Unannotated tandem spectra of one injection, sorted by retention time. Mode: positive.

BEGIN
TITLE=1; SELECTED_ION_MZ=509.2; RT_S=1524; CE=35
peak_mz      I
=========================
147.0        24
179.0        75
181.1        9
183.0        3
187.0        3
197.0        89
311.2        2
329.1        6
335.2        2
340.8        12
347.0        4
358.0        3
358.8        8
377.1        3
491.1        100
500.3        2
END

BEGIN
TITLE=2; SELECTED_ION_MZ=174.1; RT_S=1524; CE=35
peak_mz      I
=========================
60.0         34
61.9         3
68.8         6
74.9         6
78.9         8
84.1         15
96.0         8
97.1         33
102.1        4
112.1        5
113.9        100
114.8        14
118.0        14
126.0        15
127.9        12
130.0        9
132.0        37
133.0        11
137.7        13
143.1        16
146.0        21
150.8        6
152.1        5
153.2        44
156.1        57
157.0        4
159.0        7
164.3        7
END

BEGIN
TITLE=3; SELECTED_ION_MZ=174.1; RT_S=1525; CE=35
peak_mz      I
=========================
59.9         23
71.0         3
83.9         10
87.1         2
88.0         3
96.0         19
97.0         14
98.0         2
102.2        7
113.9        100
115.0        9
118.2        9
126.1        15
128.1        4
132.0        35
132.9        4
138.1        5
144.1        4
145.1        5
146.1        11
153.4        2
156.1        53
174.1        2
END

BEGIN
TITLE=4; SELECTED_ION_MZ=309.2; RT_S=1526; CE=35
peak_mz      I
=========================
127.0        2
131.1        3
147.0        2
177.0        100
263.1        6
273.2        4
291.1        35
300.0        5
END

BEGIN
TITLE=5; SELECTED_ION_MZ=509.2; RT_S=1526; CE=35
peak_mz      I
=========================
147.0        23
179.0        62
180.9        7
196.9        67
305.2        2
311.0        8
329.2        5
340.5        4
341.1        3
347.2        2
359.2        4
377.0        3
463.1        3
491.1        100
END

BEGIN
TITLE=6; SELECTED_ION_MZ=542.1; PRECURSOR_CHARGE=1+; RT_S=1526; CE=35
peak_mz      I
=========================
232.2        4
233.2        6
308.0        10
309.1        6
318.1        3
319.1        4
335.3        7
336.1        98
337.0        59
412.0        100
413.0        21
524.3        14
END

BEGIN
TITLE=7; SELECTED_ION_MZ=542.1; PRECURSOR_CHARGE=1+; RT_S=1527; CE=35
peak_mz      I
=========================
231.9        4
233.1        5
308.0        12
309.0        7
318.0        3
319.0        5
336.0        93
337.0        56
412.0        100
413.0        15
523.4        3
524.3        15
END

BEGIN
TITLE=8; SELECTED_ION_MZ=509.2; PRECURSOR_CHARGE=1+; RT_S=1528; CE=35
peak_mz      I
=========================
146.9        19
149.0        2
163.0        2
179.0        67
180.9        11
182.9        3
196.9        99
245.1        3
263.1        2
305.0        6
310.9        3
323.1        5
328.8        4
340.6        3
342.5        3
347.1        9
357.9        5
359.1        3
365.1        2
379.2        4
441.7        2
465.3        3
491.1        100
END

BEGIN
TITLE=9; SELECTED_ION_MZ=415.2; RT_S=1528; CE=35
peak_mz      I
=========================
120.8        3
133.0        83
147.0        16
253.1        100
282.9        12
339.2        9
368.6        4
379.2        6
397.2        17
END

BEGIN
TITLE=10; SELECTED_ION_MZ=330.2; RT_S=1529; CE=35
peak_mz      I
=========================
102.0        2
151.0        18
168.0        7
198.2        5
286.4        3
295.1        3
311.7        8
312.4        100
313.1        82
END

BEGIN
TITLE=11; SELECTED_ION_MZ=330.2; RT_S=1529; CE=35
peak_mz      I
=========================
106.0        3
114.9        3
150.3        3
151.1        22
168.2        4
198.2        3
200.0        2
253.9        2
278.9        3
286.2        4
288.7        2
294.3        2
295.1        2
312.4        100
313.0        80
320.8        3
END

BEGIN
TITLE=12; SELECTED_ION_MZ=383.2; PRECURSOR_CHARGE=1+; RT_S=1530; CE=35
peak_mz      I
=========================
133.0        79
149.0        6
203.0        7
217.1        3
221.2        7
234.9        14
250.8        3
253.1        100
307.0        6
365.3        5
END

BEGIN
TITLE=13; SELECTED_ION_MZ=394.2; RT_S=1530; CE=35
peak_mz      I
=========================
137.0        14
151.4        6
179.0        31
180.9        17
197.0        100
201.2        4
205.0        5
221.2        8
232.0        10
260.5        4
264.1        7
272.2        4
280.0        5
291.3        11
304.3        4
305.0        6
322.5        13
329.2        8
341.2        6
347.1        4
348.1        13
349.0        4
350.1        11
357.5        25
358.5        51
364.1        4
375.9        29
376.6        17
END

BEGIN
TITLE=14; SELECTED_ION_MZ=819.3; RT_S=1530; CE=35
peak_mz      I
=========================
239.0        9
251.2        8
261.0        11
268.9        20
287.1        18
329.1        13
333.2        5
334.5        11
339.1        20
347.2        73
365.0        88
392.5        5
397.0        6
419.4        6
421.3        11
432.5        8
437.3        100
451.0        9
484.8        15
497.0        16
505.3        6
514.9        5
615.3        13
685.4        7
783.2        8
801.2        49
END

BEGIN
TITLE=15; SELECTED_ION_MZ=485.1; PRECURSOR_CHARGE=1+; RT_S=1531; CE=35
peak_mz      I
=========================
336.9        4
355.1        100
467.2        7
END

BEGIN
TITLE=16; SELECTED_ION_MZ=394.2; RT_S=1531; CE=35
peak_mz      I
=========================
133.1        15
137.0        13
177.1        6
179.0        13
180.6        20
183.4        5
197.0        100
214.7        6
231.2        5
232.2        12
262.1        6
278.0        5
313.0        10
313.7        8
322.1        6
323.1        11
326.1        5
328.2        6
335.0        10
341.0        10
349.5        17
350.1        6
358.2        30
358.9        20
363.9        5
375.9        16
377.1        7
385.3        12
END

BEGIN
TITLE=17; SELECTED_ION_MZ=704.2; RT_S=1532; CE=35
peak_mz      I
=========================
201.0        4
219.0        37
243.0        7
269.1        7
286.9        26
303.0        9
305.1        4
322.6        4
328.9        10
333.0        3
347.2        29
364.8        100
365.4        31
375.3        6
397.2        4
414.7        6
432.1        6
450.7        27
456.8        4
463.0        5
519.9        10
520.9        44
538.8        7
555.5        3
572.0        3
633.2        6
650.7        13
668.3        16
END

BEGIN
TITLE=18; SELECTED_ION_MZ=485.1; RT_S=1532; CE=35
peak_mz      I
=========================
337.1        3
355.0        100
467.2        7
END

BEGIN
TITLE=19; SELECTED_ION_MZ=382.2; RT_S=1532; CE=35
peak_mz      I
=========================
121.1        10
131.7        18
160.2        15
166.9        10
173.3        18
225.2        15
230.2        9
237.3        11
249.1        13
250.0        40
252.1        100
252.9        31
261.2        18
273.9        12
275.1        9
283.4        10
284.3        13
287.2        12
290.8        33
327.8        10
336.1        21
346.0        17
348.0        9
354.0        16
364.1        72
365.1        15
366.3        15
373.2        34
END

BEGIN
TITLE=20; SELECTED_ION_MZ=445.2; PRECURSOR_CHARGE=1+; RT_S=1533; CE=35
peak_mz      I
=========================
133.9        4
149.0        2
151.0        100
152.1        47
201.2        3
210.2        2
228.1        2
236.3        2
283.7        4
312.9        26
313.9        52
330.0        4
346.6        3
356.8        3
358.1        48
359.1        2
360.3        2
378.7        3
384.3        5
393.1        3
400.2        6
402.0        9
402.8        3
410.6        5
427.9        3
429.3        4
END

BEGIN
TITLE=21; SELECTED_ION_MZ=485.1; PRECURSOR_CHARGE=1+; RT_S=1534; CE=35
peak_mz      I
=========================
337.1        4
355.0        100
467.2        9
END

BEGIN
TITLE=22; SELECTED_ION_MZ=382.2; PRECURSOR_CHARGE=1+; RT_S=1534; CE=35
peak_mz      I
=========================
121.0        15
131.9        19
149.0        23
166.8        17
169.1        11
180.1        15
188.0        16
202.3        12
203.1        14
235.1        15
238.0        18
248.7        13
252.2        66
253.2        22
256.2        12
265.2        52
266.5        15
291.3        23
306.2        31
311.1        15
312.2        13
318.8        13
320.2        15
346.3        26
352.9        16
364.3        100
372.6        19
373.2        30
END

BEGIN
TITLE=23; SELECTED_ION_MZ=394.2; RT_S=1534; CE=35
peak_mz      I
=========================
137.0        2
147.0        3
163.0        3
167.1        2
171.3        2
179.1        26
181.0        4
196.9        100
232.0        3
263.1        3
287.1        2
298.0        3
305.1        5
319.9        4
337.1        3
341.0        5
348.0        4
349.2        3
350.1        3
357.6        3
358.6        45
359.3        3
376.4        9
END

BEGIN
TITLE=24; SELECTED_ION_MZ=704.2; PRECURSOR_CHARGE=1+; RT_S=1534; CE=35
peak_mz      I
=========================
201.0        4
219.1        15
257.1        2
269.1        6
272.6        2
287.0        20
303.2        3
318.1        2
329.0        8
335.0        4
347.0        19
364.9        100
375.1        10
415.0        7
429.1        3
433.0        2
450.7        9
451.3        3
457.3        4
474.6        3
520.5        3
521.1        38
534.6        2
615.0        7
626.4        2
651.0        5
669.3        4
END

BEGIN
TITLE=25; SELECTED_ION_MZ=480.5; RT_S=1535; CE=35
peak_mz      I
=========================
183.0        4
283.0        5
305.1        100
318.1        3
319.2        17
332.1        2
336.6        2
404.8        3
435.3        3
444.4        6
462.2        18
463.2        11
470.6        5
END

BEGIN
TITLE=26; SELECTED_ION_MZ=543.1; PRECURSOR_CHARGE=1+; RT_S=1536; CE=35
peak_mz      I
=========================
233.0        7
309.1        12
319.2        4
336.3        17
337.0        100
412.2        16
413.1        77
524.2        3
525.2        12
END

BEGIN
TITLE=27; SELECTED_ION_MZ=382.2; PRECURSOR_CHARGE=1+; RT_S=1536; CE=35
peak_mz      I
=========================
131.8        38
137.2        28
145.0        14
148.9        29
167.1        87
171.3        21
182.0        26
195.1        17
202.0        14
218.5        18
220.2        37
250.1        62
252.2        58
284.2        41
297.4        51
298.5        47
303.8        24
311.4        12
318.3        19
319.2        9
321.2        32
336.1        38
336.9        33
346.2        19
346.9        27
354.5        21
364.2        100
365.3        22
END

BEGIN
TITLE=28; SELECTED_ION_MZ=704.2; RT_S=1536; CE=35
peak_mz      I
=========================
219.0        33
223.1        3
231.2        3
257.1        3
258.9        3
268.9        8
287.0        30
303.1        4
304.8        12
328.9        18
347.0        21
364.9        100
392.9        3
415.2        4
439.9        4
450.7        8
457.0        3
475.0        3
481.3        5
487.1        3
503.2        4
520.2        7
521.0        20
572.0        3
596.9        3
650.6        7
667.4        3
668.3        8
END

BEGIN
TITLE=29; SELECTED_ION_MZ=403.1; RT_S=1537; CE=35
peak_mz      I
=========================
174.8        12
180.0        8
190.2        10
195.2        9
204.4        9
216.1        9
217.2        7
222.1        9
223.3        11
240.9        38
255.1        13
259.3        22
267.0        7
271.1        11
291.2        13
299.6        6
329.0        8
338.9        13
340.4        80
341.3        21
345.2        10
348.1        6
357.5        17
359.3        11
362.1        8
367.4        19
385.2        100
394.2        14
END

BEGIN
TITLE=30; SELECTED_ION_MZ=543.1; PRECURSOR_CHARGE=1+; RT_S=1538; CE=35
peak_mz      I
=========================
233.0        6
309.1        11
319.0        5
336.2        14
337.1        100
412.2        17
413.1        72
524.3        2
525.1        11
END

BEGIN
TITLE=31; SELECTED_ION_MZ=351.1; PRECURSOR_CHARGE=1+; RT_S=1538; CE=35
peak_mz      I
=========================
123.0        9
125.1        5
131.2        6
144.8        5
169.1        16
171.2        7
188.2        9
189.1        32
193.9        5
213.2        9
219.1        8
221.2        13
227.0        37
228.2        7
247.0        9
257.0        5
267.3        8
269.0        6
283.0        5
284.2        22
287.4        5
305.1        21
314.0        5
315.4        6
319.2        89
333.0        100
342.0        16
344.3        9
END

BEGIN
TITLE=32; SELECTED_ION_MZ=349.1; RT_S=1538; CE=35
peak_mz      I
=========================
147.0        3
151.0        2
169.0        7
187.0        10
209.1        5
227.0        100
291.2        2
331.1        6
END

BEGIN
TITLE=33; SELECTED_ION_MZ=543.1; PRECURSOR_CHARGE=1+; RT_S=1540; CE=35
peak_mz      I
=========================
233.1        6
309.1        11
319.0        5
336.2        15
337.0        100
412.2        17
413.1        70
525.2        12
END

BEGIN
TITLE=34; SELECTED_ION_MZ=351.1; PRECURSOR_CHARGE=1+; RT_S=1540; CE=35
peak_mz      I
=========================
119.0        3
121.1        8
141.1        6
153.1        7
158.9        4
186.8        4
188.2        5
188.9        13
196.9        4
202.3        6
209.0        5
221.2        8
227.1        23
228.3        4
229.0        7
233.4        3
245.1        6
261.0        4
263.0        4
305.2        9
309.9        3
315.0        4
319.2        71
321.0        7
328.9        6
333.0        100
342.1        8
351.0        7
END

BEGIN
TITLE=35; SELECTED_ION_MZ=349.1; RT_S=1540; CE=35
peak_mz      I
=========================
168.9        6
187.0        7
209.1        5
227.0        100
331.1        4
END

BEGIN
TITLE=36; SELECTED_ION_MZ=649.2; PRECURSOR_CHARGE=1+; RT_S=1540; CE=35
peak_mz      I
=========================
247.3        36
254.8        32
279.2        33
285.2        66
323.1        25
325.2        61
351.5        40
365.2        24
393.1        25
427.3        39
431.2        43
432.8        39
443.0        22
447.2        35
452.1        46
457.3        33
458.5        100
467.0        29
469.2        42
480.8        22
487.6        21
503.0        87
516.6        68
519.5        55
572.9        30
613.0        51
630.0        53
631.4        79
END

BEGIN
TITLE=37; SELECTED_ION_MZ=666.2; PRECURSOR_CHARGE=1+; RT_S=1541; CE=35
peak_mz      I
=========================
287.0        4
306.7        8
313.3        2
324.8        10
342.8        8
397.0        6
439.9        9
454.3        2
457.1        10
458.6        13
459.2        11
495.8        10
498.6        4
504.0        8
516.2        6
572.1        3
619.4        3
621.1        8
622.4        3
630.3        3
631.0        5
648.1        15
648.8        100
END

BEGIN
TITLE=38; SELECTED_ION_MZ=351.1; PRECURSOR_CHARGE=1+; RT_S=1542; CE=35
peak_mz      I
=========================
123.0        14
153.1        6
169.1        6
187.0        16
189.0        26
217.2        11
227.2        69
228.5        15
229.2        21
244.5        6
245.3        6
249.0        6
263.3        6
269.2        10
275.2        6
285.1        6
287.4        10
289.1        16
295.3        11
301.2        6
305.1        7
307.2        6
309.2        9
314.3        13
315.1        15
319.1        100
333.1        99
342.1        7
END

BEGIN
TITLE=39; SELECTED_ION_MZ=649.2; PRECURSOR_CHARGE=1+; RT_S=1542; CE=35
peak_mz      I
=========================
229.3        19
249.2        33
278.7        37
285.0        39
293.3        15
298.8        14
306.8        12
322.1        9
325.0        70
364.6        21
423.4        17
443.3        31
458.6        24
467.0        31
469.3        13
473.4        20
486.8        52
487.5        13
490.4        23
516.9        11
521.2        23
573.1        54
578.0        12
629.6        36
630.6        100
END

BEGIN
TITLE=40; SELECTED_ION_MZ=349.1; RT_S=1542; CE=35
peak_mz      I
=========================
168.9        9
187.1        9
209.1        3
227.0        100
331.1        4
END

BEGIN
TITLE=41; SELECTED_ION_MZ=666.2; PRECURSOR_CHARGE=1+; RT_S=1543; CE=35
peak_mz      I
=========================
264.7        3
308.6        5
365.0        5
365.9        6
382.2        3
441.5        3
456.9        7
458.8        18
460.4        7
474.8        6
496.9        5
504.1        5
535.5        4
538.3        7
575.2        2
594.1        4
618.3        3
630.9        9
647.7        7
648.3        51
648.9        100
END

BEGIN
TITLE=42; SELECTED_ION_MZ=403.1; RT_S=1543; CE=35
peak_mz      I
=========================
163.0        5
177.1        4
187.1        4
193.2        4
215.1        10
216.2        16
233.3        8
239.2        6
241.2        47
259.1        8
276.7        7
296.0        4
307.4        5
313.7        5
328.8        10
338.7        5
340.5        30
341.4        6
346.5        4
349.1        6
353.1        8
357.1        15
358.0        6
367.3        6
373.3        6
384.3        34
385.1        100
394.4        5
END

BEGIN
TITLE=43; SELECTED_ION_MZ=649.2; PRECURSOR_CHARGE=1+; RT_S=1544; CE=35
peak_mz      I
=========================
213.0        47
230.9        49
232.9        47
254.9        27
284.9        17
306.4        24
307.0        37
312.4        17
318.9        17
325.2        76
347.4        37
371.5        35
385.0        20
431.2        68
447.3        25
456.9        50
483.1        15
487.2        52
495.7        20
501.1        92
515.8        73
516.8        31
521.1        32
539.3        24
577.0        21
607.1        43
631.0        100
631.6        49
END

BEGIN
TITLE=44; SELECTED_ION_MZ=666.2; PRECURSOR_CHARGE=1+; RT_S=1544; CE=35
peak_mz      I
=========================
254.9        2
267.2        5
284.3        7
285.0        2
308.1        3
322.8        2
324.9        3
339.0        3
342.5        2
364.7        9
459.0        10
463.1        3
489.5        5
496.3        2
497.1        4
516.7        13
629.4        10
630.5        7
648.0        14
648.8        100
END

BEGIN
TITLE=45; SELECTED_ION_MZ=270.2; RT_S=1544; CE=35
peak_mz      I
=========================
119.0        3
145.0        4
150.5        2
151.1        4
152.0        11
153.0        7
205.0        2
210.0        3
224.1        5
228.9        5
241.8        3
252.1        17
252.9        100
254.9        3
260.5        3
END

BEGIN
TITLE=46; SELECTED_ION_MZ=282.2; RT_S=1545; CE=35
peak_mz      I
=========================
85.0         11
94.9         2
162.9        7
171.0        2
173.9        2
199.9        11
207.1        2
210.4        3
228.9        100
236.1        5
245.9        6
246.8        26
254.1        3
263.8        9
END

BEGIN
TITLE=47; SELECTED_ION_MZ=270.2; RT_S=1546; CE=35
peak_mz      I
=========================
83.0         2
120.9        2
151.2        15
152.2        19
153.0        9
158.2        3
170.2        2
171.1        2
182.2        3
182.9        2
202.7        3
205.6        2
211.0        2
224.1        5
225.3        6
226.1        3
229.0        6
233.3        2
234.1        2
243.2        3
248.9        3
252.3        40
253.1        100
261.0        9
END

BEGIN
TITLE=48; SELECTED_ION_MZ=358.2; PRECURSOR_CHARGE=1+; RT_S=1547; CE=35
peak_mz      I
=========================
106.0        3
151.0        100
152.0        66
197.0        72
229.1        2
313.1        10
313.9        22
318.0        2
340.4        42
341.4        19
344.5        2
END

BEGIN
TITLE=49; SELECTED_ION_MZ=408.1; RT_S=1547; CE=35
peak_mz      I
=========================
179.8        2
211.0        100
228.7        5
246.0        4
363.4        2
390.0        15
399.2        4
END

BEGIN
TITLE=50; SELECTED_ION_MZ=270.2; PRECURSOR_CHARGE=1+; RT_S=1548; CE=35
peak_mz      I
=========================
151.1        12
152.0        32
152.9        6
229.0        5
252.1        20
253.0        100
END

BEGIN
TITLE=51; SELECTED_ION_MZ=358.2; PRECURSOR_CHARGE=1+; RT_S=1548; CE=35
peak_mz      I
=========================
133.1        3
133.9        3
151.0        98
152.1        75
179.1        4
197.0        100
229.1        3
257.1        3
296.6        3
313.0        8
313.9        22
315.2        2
340.4        41
341.4        20
END

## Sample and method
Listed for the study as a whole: Petroselinum crispum, blank sample
Acquired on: LTQ-FT (Thermo Fisher Scientific)
Sample: tissue: shoot; treatment: greenhouse grown, 15N labeled; organism: Petroselinum crispum; cultivar: Paramount
Dataset: LC-MS analysis of parsley
Repository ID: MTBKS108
